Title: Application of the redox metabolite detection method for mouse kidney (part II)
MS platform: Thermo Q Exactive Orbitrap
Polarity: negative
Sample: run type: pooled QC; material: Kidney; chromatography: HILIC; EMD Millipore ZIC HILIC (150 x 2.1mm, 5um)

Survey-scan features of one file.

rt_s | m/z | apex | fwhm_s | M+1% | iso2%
330 | 222.915 | 4.9e4 | 14 | - | -
331 | 230.010 | 2.0e5 | 22 | - | -
331 | 228.932 | 1.8e5 | 22 | - | -
331 | 103.015 | 1.8e5 | 22 | - | -
331 | 195.076 | 1.1e5 | 19 | - | -
331 | 275.003 | 1.0e5 | 26 | - | -
331 | 146.966 | 9.0e4 | 24 | - | -
331 | 184.968 | 7.0e4 | 36 | - | -
331 | 191.108 | 5.0e4 | 25 | - | -
331 | 194.869 | 4.9e4 | 19 | - | -
332 | 275.996 | 8.0e4 | 30 | - | -
333 | 152.002 | 1.6e5 | 22 | - | -
333 | 173.957 | 7.1e4 | 52 | - | -
333 | 162.960 | 5.9e4 | 24 | - | -
333 | 324.167 | 4.7e4 | 9 | - | -
334 | 101.024 | 2.4e5 | 45 | - | -
334 | 161.046 | 1.7e5 | 22 | - | -
334 | 140.978 | 1.5e5 | 69 | - | -
334 | 206.950 | 1.2e5 | 27 | - | -
334 | 269.125 | 7.0e4 | 19 | - | -
334 | 244.906 | 6.5e4 | 22 | - | -
334 | 375.023 | 6.3e4 | 18 | - | -
334 | 255.046 | 5.2e4 | 14 | - | -
334 | 366.997 | 4.9e4 | 15 | - | -
335 | 378.988 | 5.5e4 | 18 | - | -
336 | 155.002 | 4.0e5 | 13 | - | -
336 | 151.040 | 2.3e5 | 36 | - | -
336 | 215.054 | 1.2e5 | 18 | - | -
336 | 154.947 | 9.1e4 | 67 | - | -
337 | 137.104 | 1.7e5 | 21 | - | -
337 | 113.024 | 1.4e5 | 27 | - | -
337 | 229.048 | 7.7e4 | 11 | - | -
337 | 156.943 | 6.1e4 | 9 | - | -
337 | 387.151 | 5.1e4 | 12 | - | -
337 | 315.056 | 4.7e4 | 18 | - | -
339 | 233.030 | 1.4e5 | 21 | - | -
339 | 147.946 | 7.2e4 | 24 | - | -
339 | 143.035 | 6.6e4 | 45 | - | -
339 | 245.039 | 5.5e4 | 15 | - | -
340 | 172.958 | 5.8e5 | 80 | - | -
340 | 396.971 | 1.1e5 | 7 | - | -
340 | 354.141 | 9.6e4 | 12 | 26 | -
340 | 125.900 | 6.2e4 | 9 | - | -
340 | 257.089 | 6.2e4 | 18 | - | -
342 | 141.056 | 5.2e4 | 39 | - | -
343 | 119.035 | 3.1e5 | 12 | - | -
343 | 116.035 | 2.7e5 | 18 | - | -
343 | 334.027 | 1.4e5 | 15 | 5 | -
343 | 196.073 | 7.9e4 | 16 | - | -
343 | 255.981 | 6.3e4 | 15 | - | -
345 | 190.010 | 9.1e4 | 18 | - | -
346 | 150.017 | 2.1e5 | 18 | - | -
346 | 217.083 | 1.2e5 | 15 | - | -
346 | 126.905 | 8.4e4 | 15 | - | -
346 | 72.993 | 7.3e4 | 67 | - | -
346 | 343.113 | 6.6e4 | 14 | - | -
346 | 128.030 | 5.9e4 | 9 | - | -
348 | 129.039 | 5.2e5 | 10 | 18 | -
348 | 142.999 | 2.8e5 | 7 | - | -
348 | 99.009 | 1.7e5 | 15 | - | -
348 | 155.010 | 1.4e5 | 19 | - | -
348 | 311.086 | 6.4e4 | 10 | - | -
348 | 156.943 | 5.4e4 | 7 | - | -
349 | 90.971 | 1.9e5 | 49 | - | -
349 | 302.001 | 1.3e5 | 16 | - | -
349 | 131.071 | 5.4e4 | 30 | - | -
349 | 142.015 | 5.4e4 | 21 | - | -
350 | 418.098 | 6.3e4 | 14 | 12 | -
351 | 396.116 | 1.4e5 | 13 | 13 | -
351 | 330.069 | 1.1e5 | 11 | - | -
351 | 161.065 | 7.7e4 | 19 | - | -
351 | 345.022 | 6.6e4 | 13 | - | -
351 | 319.078 | 6.5e4 | 15 | - | -
351 | 125.900 | 6.4e4 | 16 | - | -
351 | 135.026 | 6.4e4 | 7 | - | -
351 | 94.984 | 6.0e4 | 13 | - | -
351 | 149.994 | 5.8e4 | 28 | - | -
351 | 435.013 | 5.5e4 | 6 | - | -
351 | 293.997 | 5.0e4 | 13 | - | -
351 | 158.119 | 4.9e4 | 15 | - | -
352 | 96.977 | 3.0e5 | 28 | - | -
352 | 352.089 | 2.8e5 | 15 | 14 | -
352 | 535.154 | 2.3e5 | 15 | - | -
352 | 334.078 | 1.4e5 | 15 | 6 | -
352 | 395.020 | 9.9e4 | 21 | - | -
352 | 204.088 | 8.1e4 | 40 | - | -
352 | 119.050 | 7.7e4 | 22 | - | -
352 | 220.147 | 6.8e4 | 9 | - | -
352 | 184.961 | 5.7e4 | 19 | - | -
352 | 170.082 | 5.6e4 | 39 | - | -
352 | 202.109 | 5.5e4 | 12 | - | -
352 | 601.100 | 5.1e4 | 10 | - | -
352 | 322.067 | 5.0e4 | 7 | - | -
353 | 579.119 | 6.0e4 | 16 | - | -
354 | 202.029 | 2.1e5 | 61 | - | -
354 | 290.059 | 8.1e4 | 16 | - | -
354 | 141.092 | 7.5e4 | 88 | - | -
354 | 94.984 | 6.4e4 | 10 | - | -
354 | 128.031 | 5.7e4 | 7 | - | -
354 | 169.123 | 5.7e4 | 22 | - | -
355 | 351.056 | 2.7e5 | 17 | 17 | -
355 | 362.993 | 1.3e5 | 3 | - | -
355 | 275.013 | 5.2e4 | 4 | - | -
355 | 85.029 | 3.3e5 | 31 | - | -
355 | 329.048 | 2.4e5 | 20 | - | -
355 | 321.066 | 1.7e5 | 13 | - | -
355 | 305.029 | 1.1e5 | 17 | - | -
355 | 137.024 | 1.0e5 | 27 | - | -
355 | 96.985 | 9.3e4 | 18 | - | -
355 | 94.978 | 7.2e4 | 15 | - | -
355 | 183.103 | 7.0e4 | 52 | - | -
355 | 147.066 | 6.2e4 | 18 | - | -
355 | 88.988 | 6.2e4 | 27 | - | -
355 | 449.025 | 5.9e4 | 15 | - | -
355 | 156.943 | 5.7e4 | 7 | - | -
355 | 122.033 | 5.7e4 | 28 | - | -
355 | 244.985 | 5.3e4 | 12 | - | -
355 | 307.066 | 4.9e4 | 13 | - | -
356 | 142.999 | 5.2e5 | 4 | - | -
356 | 145.014 | 2.6e5 | 18 | - | -
356 | 84.009 | 2.2e5 | 18 | - | -
356 | 557.137 | 1.5e5 | 16 | 26 | -
356 | 143.071 | 1.5e5 | 88 | - | -
356 | 192.023 | 1.3e5 | 22 | - | -
356 | 244.094 | 7.9e4 | 15 | - | -
356 | 96.970 | 7.7e4 | 22 | - | -
356 | 536.157 | 6.6e4 | 9 | - | -
356 | 348.092 | 6.4e4 | 4 | - | -
356 | 92.022 | 6.0e4 | 12 | - | -
356 | 160.949 | 5.9e4 | 9 | - | -
356 | 100.053 | 5.7e4 | 9 | - | -
356 | 221.182 | 5.1e4 | 9 | - | -
356 | 475.352 | 4.8e4 | 6 | - | -
356 | 111.045 | 4.8e4 | 9 | - | -
358 | 165.041 | 2.9e5 | 112 | - | -
358 | 123.902 | 2.3e5 | 113 | - | -
358 | 86.000 | 1.6e5 | 7 | - | -
358 | 268.070 | 1.3e5 | 18 | - | -
358 | 209.030 | 6.4e4 | 10 | - | -
358 | 159.066 | 6.0e4 | 25 | - | -
358 | 512.099 | 5.6e4 | 12 | - | -
358 | 240.871 | 4.7e4 | 3 | - | -
359 | 441.090 | 7.7e4 | 18 | - | -
359 | 384.153 | 1.2e5 | 14 | 22 | -
359 | 133.014 | 7.9e4 | 18 | - | -
359 | 194.991 | 7.8e4 | 10 | - | -
359 | 166.023 | 7.1e4 | 27 | - | -
359 | 429.152 | 6.9e4 | 22 | - | -
359 | 117.075 | 5.8e4 | 6 | - | -
359 | 273.025 | 4.6e4 | 7 | - | -
359 | 463.072 | 4.6e4 | 18 | - | -
359 | 146.046 | 4.6e4 | 10 | - | -
361 | 406.135 | 1.7e5 | 13 | - | -
362 | 101.061 | 4.4e5 | 502 | - | -
362 | 112.988 | 3.9e5 | 15 | - | -
362 | 283.068 | 3.5e5 | 3 | - | -
362 | 201.113 | 3.1e5 | 18 | - | -
362 | 233.155 | 3.1e5 | 119 | 14 | -
362 | 136.028 | 2.9e5 | 6 | - | -
362 | 156.944 | 2.7e5 | 6 | - | -
362 | 116.928 | 2.6e5 | 6 | - | -
362 | 94.993 | 2.5e5 | 6 | - | -
365 | 142.999 | 5.6e5 | 16 | - | -
365 | 165.032 | 3.0e5 | 9 | - | -
365 | 254.698 | 2.0e5 | 21 | - | -
365 | 376.046 | 1.8e5 | 21 | - | -
365 | 394.057 | 1.7e5 | 25 | - | -
365 | 255.019 | 1.4e5 | 40 | - | -
365 | 126.020 | 1.1e5 | 15 | - | -
365 | 96.985 | 8.8e4 | 106 | - | -
365 | 124.988 | 6.0e4 | 13 | - | -
365 | 116.080 | 5.3e4 | 27 | - | -
365 | 196.979 | 5.2e4 | 9 | - | -
365 | 208.986 | 4.8e4 | 24 | - | -
365 | 228.000 | 4.6e4 | 4 | - | -
367 | 336.057 | 2.4e5 | 12 | - | -
367 | 158.127 | 1.2e5 | 166 | - | -
367 | 130.931 | 1.1e5 | 25 | - | -
367 | 117.075 | 7.5e4 | 10 | - | -
367 | 240.046 | 4.7e4 | 18 | - | -
368 | 187.072 | 4.4e5 | 13 | 8 | -
368 | 171.139 | 4.3e5 | 179 | - | -
368 | 144.030 | 2.9e5 | 19 | - | -
368 | 322.060 | 9.3e4 | 13 | 24 | -
368 | 200.174 | 7.9e4 | 27 | - | -
368 | 116.934 | 6.9e4 | 30 | - | -
368 | 112.999 | 6.2e4 | 82 | - | -
368 | 125.900 | 5.6e4 | 12 | - | -
368 | 379.100 | 5.6e4 | 12 | 33 | -
368 | 122.991 | 5.3e4 | 12 | - | -
370 | 340.071 | 1.8e5 | 13 | 11 | -
370 | 364.052 | 1.4e5 | 15 | - | -
370 | 205.160 | 1.3e5 | 109 | - | -
370 | 94.984 | 6.2e4 | 13 | - | -
370 | 213.143 | 5.9e4 | 27 | - | -
370 | 485.203 | 5.8e4 | 19 | - | -
370 | 251.516 | 5.7e4 | 7 | - | -
370 | 150.039 | 5.1e4 | 7 | - | -
371 | 365.037 | 2.4e5 | 28 | - | -
371 | 85.029 | 4.3e5 | 16 | - | -
